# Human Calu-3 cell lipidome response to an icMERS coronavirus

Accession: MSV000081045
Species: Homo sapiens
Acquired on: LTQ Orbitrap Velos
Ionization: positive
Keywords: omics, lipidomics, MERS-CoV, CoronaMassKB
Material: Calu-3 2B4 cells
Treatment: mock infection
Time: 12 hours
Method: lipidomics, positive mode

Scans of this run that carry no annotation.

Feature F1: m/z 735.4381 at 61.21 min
379.3791 : 100%; 183.9880 : 99%; 611.6431 : 48%; 593.6653 : 46%; 594.6564 : 37%; 322.0309 : 27%; 589.6225 : 26%; 718.4806 : 26%; 592.6870 : 15%; 637.6757 : 13%; 717.8077 : 10%; 185.0743 : 9%; 615.6094 : 7%; 307.3392 : 4%

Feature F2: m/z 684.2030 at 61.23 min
341.0184 : 100%; 359.0293 : 84%; 355.0708 : 71%; 221.0848 : 48%; 429.0894 : 42%; 225.0435 : 31%; 149.0452 : 30%; 285.0102 : 20%; 281.0518 : 18%; 400.9854 : 16%; 299.0624 : 16%; 239.0955 : 14%; 207.0327 : 9%; 147.0659 : 8%; 266.9995 : 8%; 475.0043 : 8%; 223.0640 : 6%; 418.9962 : 6%; 167.0557 : 4%

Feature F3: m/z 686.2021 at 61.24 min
341.0182 : 100%; 343.0164 : 99%; 361.0269 : 83%; 359.0293 : 77%; 357.0681 : 70%; 221.0848 : 69%; 149.0451 : 58%; 355.0709 : 58%; 342.0188 : 53%; 431.0880 : 50%; 225.0437 : 42%; 360.0293 : 39%; 356.0716 : 37%; 429.0894 : 29%; 239.0953 : 25%; 223.0798 : 25%; 285.0103 : 24%; 430.0906 : 22%; 402.9830 : 19%; 222.0853 : 19%; 281.0521 : 16%; 147.0659 : 15%; 299.0624 : 14%; 287.0078 : 13%; 283.0497 : 13%; 477.0038 : 13%; 227.0394 : 13%; 400.9851 : 12%; 226.0437 : 12%; 266.9994 : 11%; 207.0326 : 11%; 301.0598 : 10%; 286.0098 : 10%; 401.9842 : 9%; 282.0522 : 8%; 420.9922 : 8%

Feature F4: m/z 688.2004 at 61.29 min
431.1292 : 100%; 433.1267 : 98%; 432.1323 : 56%; 430.1317 : 25%; 357.1113 : 22%; 429.1632 : 16%; 343.0435 : 13%; 359.0728 : 10%; 356.1290 : 9%; 358.1897 : 9%; 342.0730 : 8%; 355.1010 : 8%; 344.0332 : 6%; 341.0836 : 6%; 671.4509 : 5%; 345.0900 : 5%; 449.2354 : 5%

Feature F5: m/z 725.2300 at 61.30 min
364.3130 : 100%; 365.2611 : 34%; 707.7250 : 27%; 706.6636 : 23%; 681.5344 : 22%; 361.3624 : 18%; 666.5936 : 15%; 600.5540 : 13%; 362.3153 : 11%; 627.5736 : 10%; 682.5875 : 10%; 386.2714 : 5%; 601.7050 : 5%; 583.6981 : 4%

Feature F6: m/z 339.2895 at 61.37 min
265.2258 : 100%; 339.2878 : 74%; 247.2152 : 53%; 135.0140 : 20%; 95.0076 : 19%; 121.0187 : 18%; 149.0638 : 14%; 109.0632 : 13%; 81.0073 : 13%; 163.0724 : 12%; 97.1125 : 10%; 111.0140 : 9%; 151.0616 : 9%; 321.2956 : 7%; 123.0533 : 6%; 165.0846 : 6%; 153.0527 : 6%; 83.0758 : 6%; 125.0422 : 5%; 137.0661 : 5%; 177.1074 : 5%; 167.0591 : 4%; 191.1888 : 4%; 283.3148 : 4%; 195.1452 : 4%

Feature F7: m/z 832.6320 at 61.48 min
446.3858 : 100%; 387.3221 : 26%; 814.6833 : 12%; 472.3985 : 7%; 691.6593 : 4%

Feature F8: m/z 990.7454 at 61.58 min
972.9789 : 100%; 648.7603 : 51%; 810.9023 : 35%; 706.7016 : 23%; 606.6234 : 20%; 406.4871 : 16%; 931.0366 : 13%; 667.0214 : 13%; 828.9594 : 9%; 341.4050 : 9%; 409.0630 : 9%; 637.6170 : 9%; 490.5012 : 9%; 794.9568 : 9%; 583.5138 : 8%; 492.5419 : 8%; 955.8889 : 7%; 897.3931 : 7%; 903.8631 : 7%; 426.1465 : 6%; 774.7921 : 6%; 797.2740 : 6%; 380.2977 : 5%; 918.9954 : 5%; 977.6442 : 5%; 892.9094 : 5%; 796.5330 : 4%; 822.7774 : 4%

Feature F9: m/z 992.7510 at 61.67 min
974.7678 : 100%; 975.7824 : 100%; 635.7223 : 64%; 810.7762 : 41%; 932.6989 : 30%; 668.7233 : 29%; 649.8076 : 27%; 358.1943 : 23%; 650.8710 : 20%; 710.6430 : 19%; 933.7779 : 19%; 627.6852 : 19%; 469.9952 : 17%; 869.9666 : 17%; 820.8148 : 16%; 724.5486 : 14%; 949.9401 : 14%; 763.5132 : 13%; 920.7582 : 13%; 934.6810 : 12%; 752.6874 : 12%; 623.1461 : 11%; 958.6854 : 11%; 659.5880 : 11%; 812.8868 : 10%; 410.1985 : 10%; 882.8068 : 10%; 894.3754 : 10%; 833.4288 : 10%; 939.8320 : 10%; 772.7640 : 9%; 708.7087 : 9%; 796.7489 : 9%; 623.7926 : 9%; 858.5075 : 9%; 957.9169 : 8%

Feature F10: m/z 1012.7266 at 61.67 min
1012.7291 : 100%; 850.6758 : 11%; 851.6801 : 2%

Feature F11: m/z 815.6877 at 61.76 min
184.0063 : 100%; 185.0122 : 21%; 797.8325 : 20%; 186.0139 : 7%; 630.6299 : 4%

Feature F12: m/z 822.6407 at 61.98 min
184.0737 : 100%; 763.5614 : 74%; 681.5804 : 25%; 822.6358 : 24%; 164.0086 : 21%; 617.5877 : 20%; 639.5702 : 14%; 659.5981 : 14%; 146.9821 : 13%; 779.5572 : 13%; 120.9662 : 6%

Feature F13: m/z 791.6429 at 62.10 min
184.0542 : 100%; 185.0379 : 14%; 606.6891 : 12%

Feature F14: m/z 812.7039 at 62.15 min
753.6356 : 100%; 752.6717 : 66%; 650.6904 : 54%; 627.5612 : 22%; 754.5981 : 11%; 629.7354 : 8%; 183.9726 : 7%; 730.4590 : 5%; 725.6152 : 4%

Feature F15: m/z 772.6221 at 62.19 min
184.0576 : 100%; 712.6658 : 26%; 713.6476 : 11%; 504.4664 : 7%; 631.6824 : 5%

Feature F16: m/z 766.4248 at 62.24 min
184.0736 : 100%; 164.0086 : 26%; 146.9818 : 22%; 723.5299 : 22%; 668.4749 : 22%; 120.9663 : 20%; 294.3156 : 13%; 323.3511 : 12%; 295.3183 : 12%; 322.3473 : 10%; 707.4997 : 10%; 603.5767 : 8%; 321.3163 : 8%; 186.0782 : 6%; 279.2679 : 5%; 185.0771 : 5%; 145.9973 : 5%; 625.5685 : 4%; 95.0853 : 4%; 135.1176 : 4%

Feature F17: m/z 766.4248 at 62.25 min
723.5897 : 100%; 707.5645 : 76%; 668.5836 : 32%; 625.6914 : 24%; 183.9628 : 12%; 406.3736 : 6%; 641.6469 : 5%; 748.8409 : 5%; 428.2842 : 5%; 749.6782 : 4%; 643.6589 : 4%

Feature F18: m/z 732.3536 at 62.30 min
591.6615 : 100%; 183.9900 : 75%; 393.3536 : 36%; 392.3544 : 25%; 394.4086 : 20%; 714.7523 : 14%; 340.4087 : 9%; 713.7225 : 8%; 364.3556 : 6%; 365.3467 : 5%; 339.3579 : 5%

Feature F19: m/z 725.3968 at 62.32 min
351.3948 : 100%; 708.3416 : 46%; 333.3439 : 26%; 340.0195 : 19%; 707.0729 : 5%; 350.7786 : 5%

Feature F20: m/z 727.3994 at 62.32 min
710.2758 : 100%; 333.3857 : 35%; 668.4995 : 17%; 340.1654 : 15%; 342.0493 : 14%; 708.2971 : 12%; 341.1343 : 7%; 334.3788 : 7%; 711.0301 : 7%; 364.3596 : 6%; 629.7060 : 5%; 637.3766 : 4%

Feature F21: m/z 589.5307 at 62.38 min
571.5926 : 100%; 572.7193 : 30%; 307.3185 : 23%; 531.5667 : 14%; 529.5585 : 12%; 543.6060 : 11%; 491.5837 : 8%; 279.2902 : 7%; 419.4478 : 6%; 553.6787 : 6%; 580.1415 : 5%; 533.5693 : 5%; 291.2118 : 4%; 545.2990 : 4%; 519.6228 : 4%

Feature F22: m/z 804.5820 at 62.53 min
605.6152 : 100%; 761.6158 : 53%; 183.9746 : 12%; 619.7095 : 12%; 663.6311 : 9%; 420.3315 : 8%; 681.6506 : 5%; 786.7052 : 4%; 760.6674 : 4%

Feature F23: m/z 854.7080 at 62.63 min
184.0736 : 100%; 671.6146 : 25%; 795.6097 : 17%; 185.0775 : 7%

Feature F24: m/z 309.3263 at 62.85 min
309.3270 : 100%; 309.2691 : 1%; 309.2528 : 1%; 309.3841 : 1%

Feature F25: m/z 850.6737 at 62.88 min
850.6755 : 100%; 184.0738 : 15%

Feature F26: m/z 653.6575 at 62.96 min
635.7184 : 100%; 595.6998 : 40%; 636.6272 : 13%; 594.7509 : 9%; 597.6180 : 8%; 618.7336 : 7%; 617.7949 : 7%; 341.3580 : 6%; 342.3329 : 5%

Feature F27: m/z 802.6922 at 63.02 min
184.0739 : 100%; 185.0773 : 13%

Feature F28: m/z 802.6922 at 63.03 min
183.9982 : 100%; 802.6977 : 34%; 185.0224 : 11%; 784.7794 : 9%; 783.7661 : 5%

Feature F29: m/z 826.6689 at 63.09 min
685.6548 : 100%; 184.0105 : 82%; 627.6119 : 38%; 767.6711 : 10%; 725.6089 : 8%

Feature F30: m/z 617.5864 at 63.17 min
617.5925 : 100%; 95.0854 : 66%; 307.2997 : 53%; 109.1011 : 47%; 121.1013 : 44%; 335.3307 : 42%; 279.2685 : 42%; 135.1170 : 34%; 97.1011 : 34%; 93.0697 : 27%; 123.1170 : 26%; 107.0856 : 24%; 97.0647 : 23%; 250.2527 : 20%; 262.2535 : 19%; 149.1326 : 18%; 111.1171 : 17%; 599.5735 : 12%; 263.2558 : 10%; 351.3370 : 10%; 137.1323 : 10%; 334.3083 : 10%; 264.2689 : 9%; 163.1478 : 8%; 177.1644 : 7%; 277.2523 : 7%; 151.1483 : 6%; 251.2569 : 6%; 111.0801 : 6%; 139.1121 : 4%; 119.0860 : 4%; 165.1637 : 4%; 105.0695 : 3%; 265.2690 : 3%; 233.2273 : 3%; 133.1012 : 3%

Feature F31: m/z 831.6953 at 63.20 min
448.4294 : 100%; 385.3145 : 23%; 184.0423 : 22%; 814.7401 : 20%; 789.6956 : 7%; 691.7497 : 5%

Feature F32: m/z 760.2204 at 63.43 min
184.0736 : 100%; 339.2895 : 24%; 340.2932 : 21%; 281.0515 : 18%; 299.0623 : 14%; 368.3248 : 14%; 396.3560 : 14%; 149.0450 : 12%; 367.3211 : 12%; 395.3523 : 11%; 221.0846 : 9%; 417.0354 : 9%; 359.0291 : 9%; 355.0703 : 8%; 283.0486 : 8%; 415.0372 : 8%; 341.0181 : 8%; 343.0162 : 7%; 357.0692 : 7%; 282.0518 : 6%; 225.0435 : 6%; 361.0262 : 6%; 301.0595 : 5%; 431.0868 : 5%; 356.0705 : 5%; 300.0627 : 5%; 342.0183 : 5%; 416.0371 : 5%; 360.0285 : 4%

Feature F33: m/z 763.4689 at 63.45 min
184.0053 : 100%; 407.4675 : 94%; 389.4405 : 43%; 621.7601 : 36%; 322.0389 : 24%; 746.5131 : 22%; 622.7929 : 19%; 506.2099 : 18%; 745.8538 : 14%; 508.2457 : 14%; 507.1859 : 13%; 283.0551 : 13%; 184.9876 : 12%; 665.7361 : 11%; 284.0746 : 10%; 505.2691 : 9%; 282.1117 : 9%; 432.2403 : 8%; 281.1079 : 8%; 578.6630 : 8%; 744.5967 : 7%; 620.9149 : 7%; 433.2373 : 6%; 285.0477 : 6%; 639.7879 : 5%; 431.2630 : 5%; 643.7626 : 5%; 434.2269 : 4%; 357.1734 : 4%; 617.6417 : 4%

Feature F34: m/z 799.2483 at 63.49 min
183.9568 : 100%; 739.6371 : 92%; 740.7409 : 16%; 657.7214 : 16%; 738.6826 : 15%; 781.7770 : 13%; 658.6768 : 10%; 755.6687 : 8%; 184.9740 : 8%; 780.7531 : 8%; 617.7423 : 6%; 615.6688 : 5%; 616.5979 : 4%

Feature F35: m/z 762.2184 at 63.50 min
620.7078 : 100%; 184.0424 : 55%; 507.1797 : 30%; 621.7888 : 28%; 505.1845 : 26%; 283.0581 : 23%; 506.1833 : 19%; 431.1378 : 18%; 281.0658 : 15%; 282.0946 : 13%; 433.1302 : 9%; 619.7603 : 9%; 284.0709 : 9%; 432.1308 : 8%; 504.1978 : 7%; 185.0392 : 7%; 430.1808 : 6%; 301.0549 : 5%; 357.1160 : 5%; 285.0797 : 5%; 343.1276 : 5%; 299.1667 : 4%; 577.6630 : 4%; 744.9604 : 4%

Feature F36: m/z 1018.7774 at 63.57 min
1000.8791 : 100%; 856.5989 : 67%; 958.7375 : 34%; 1008.8293 : 33%; 962.7157 : 26%; 985.0640 : 25%; 800.6368 : 18%; 878.7955 : 17%; 959.6299 : 16%; 836.7838 : 15%; 1001.8002 : 15%; 676.7435 : 15%; 428.3282 : 14%; 854.8393 : 14%; 956.9697 : 13%; 711.5320 : 12%; 989.9282 : 12%; 710.6301 : 12%; 826.9271 : 11%; 386.2528 : 11%; 523.3708 : 11%; 838.7749 : 10%; 406.1730 : 10%; 960.8887 : 10%; 866.5925 : 10%; 874.9977 : 9%; 873.9256 : 9%; 942.8181 : 9%; 945.1935 : 9%; 850.0393 : 9%; 627.6734 : 8%; 661.6699 : 8%; 758.7490 : 7%; 659.5063 : 7%; 775.8001 : 7%; 382.1207 : 7%

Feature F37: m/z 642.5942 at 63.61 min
624.7143 : 100%; 625.6548 : 96%; 607.6687 : 85%; 341.3449 : 40%; 342.2863 : 35%; 343.3640 : 22%; 340.3719 : 22%; 339.3021 : 20%; 369.4048 : 7%; 606.7722 : 5%; 292.3584 : 5%; 537.5554 : 5%

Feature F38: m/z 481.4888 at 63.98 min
427.5208 : 100%; 406.4958 : 29%; 407.4877 : 16%

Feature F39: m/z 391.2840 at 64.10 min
148.9328 : 100%; 279.0701 : 98%; 113.0040 : 28%; 166.9689 : 19%; 294.3010 : 16%; 261.0349 : 16%; 373.3259 : 9%

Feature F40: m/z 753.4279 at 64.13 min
379.3362 : 100%; 361.3427 : 37%; 736.3055 : 32%; 339.9980 : 21%
